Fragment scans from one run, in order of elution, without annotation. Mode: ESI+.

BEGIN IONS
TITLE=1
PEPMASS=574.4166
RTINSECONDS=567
197.971 61
260.159 68
270.972 68
371.162 58
387.012 61
390.182 54
419.256 58
430.921 100
504.062 58
510.278 76
550.946 58
552.629 56
569.267 61
571.330 93
571.586 83
571.720 85
571.934 65
571.996 72
END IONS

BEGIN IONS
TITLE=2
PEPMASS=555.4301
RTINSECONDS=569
131.084 25
135.004 31
142.939 100
145.034 25
217.109 26
270.975 22
285.070 23
353.057 25
354.015 26
398.942 25
421.905 26
511.281 40
523.890 26
532.615 42
552.377 44
552.620 26
552.924 28
553.331 25
END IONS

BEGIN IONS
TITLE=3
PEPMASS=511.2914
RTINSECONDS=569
142.941 100
144.934 30
155.074 25
226.953 25
245.803 24
362.915 25
374.243 26
410.670 24
428.883 25
444.910 27
469.322 22
469.400 23
507.786 25
508.792 27
509.326 25
509.385 35
509.425 34
511.284 37
END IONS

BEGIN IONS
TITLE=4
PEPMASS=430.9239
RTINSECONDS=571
75.067 8
80.966 14
90.978 12
136.972 7
158.964 10
158.995 10
222.986 7
226.279 7
226.951 100
294.932 9
344.802 7
362.927 8
365.274 8
410.707 10
428.347 10
429.188 8
429.243 9
429.319 23
END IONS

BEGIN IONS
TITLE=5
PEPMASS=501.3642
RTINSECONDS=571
90.982 13
158.965 31
158.984 15
226.953 74
227.959 13
290.862 11
294.956 10
362.924 58
430.910 100
454.821 16
456.839 11
459.250 12
498.424 70
498.908 13
499.293 11
499.366 17
499.421 11
501.362 53
END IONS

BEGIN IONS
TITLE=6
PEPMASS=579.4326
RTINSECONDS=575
91.002 100
134.019 67
158.965 84
164.926 76
179.103 76
216.854 74
226.950 63
237.816 63
272.139 67
378.874 65
410.287 100
460.846 76
533.486 82
556.463 69
560.725 88
575.930 86
576.376 84
576.890 71
END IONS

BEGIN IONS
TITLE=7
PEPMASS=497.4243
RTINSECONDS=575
158.967 7
159.889 9
226.951 100
227.283 6
227.947 6
269.183 7
270.242 7
294.940 7
351.903 6
362.923 16
363.932 9
457.158 8
457.775 7
473.184 7
494.564 7
495.256 6
495.307 7
497.418 75
END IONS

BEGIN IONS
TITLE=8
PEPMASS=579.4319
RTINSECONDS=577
145.997 20
164.933 21
200.953 24
226.951 36
265.963 26
270.974 27
355.668 27
378.912 20
444.858 21
445.971 20
508.324 20
512.298 22
544.778 31
561.100 33
576.449 20
576.903 29
577.850 22
579.427 100
END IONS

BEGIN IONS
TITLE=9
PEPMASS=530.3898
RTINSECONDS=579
120.990 32
189.046 29
212.889 23
226.950 100
302.291 25
359.096 28
362.138 29
362.917 48
441.177 27
454.337 30
463.155 23
498.315 24
511.232 26
527.277 25
527.426 35
528.295 26
528.419 51
528.469 31
END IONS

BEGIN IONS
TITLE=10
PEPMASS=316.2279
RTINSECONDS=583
89.095 53
145.073 61
156.854 58
190.901 26
226.968 50
254.125 64
274.123 73
281.233 76
287.019 88
300.992 58
305.079 44
314.128 61
314.213 61
316.227 100
END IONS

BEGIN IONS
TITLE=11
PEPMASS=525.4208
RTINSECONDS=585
184.880 49
226.947 100
251.123 38
265.259 38
265.960 55
297.744 67
320.865 40
381.893 42
388.930 35
458.201 48
489.777 39
500.543 51
504.223 38
510.719 52
522.588 98
522.598 72
523.271 39
523.371 82
END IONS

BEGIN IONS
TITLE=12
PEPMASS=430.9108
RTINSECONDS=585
112.954 8
158.964 10
226.180 10
226.952 100
227.060 11
227.957 8
228.963 11
294.928 8
297.239 9
345.167 11
361.109 10
362.928 11
363.924 9
364.935 8
428.226 16
428.305 9
429.205 8
429.312 27
END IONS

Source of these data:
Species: Homo sapiens
Acquired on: maXis
Clinical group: healthy
Method: electrospray ionization (positive), C18 reverse phase, maXis Impact
Extract: ethanol-water (1:1)
Material: skin swab
Project: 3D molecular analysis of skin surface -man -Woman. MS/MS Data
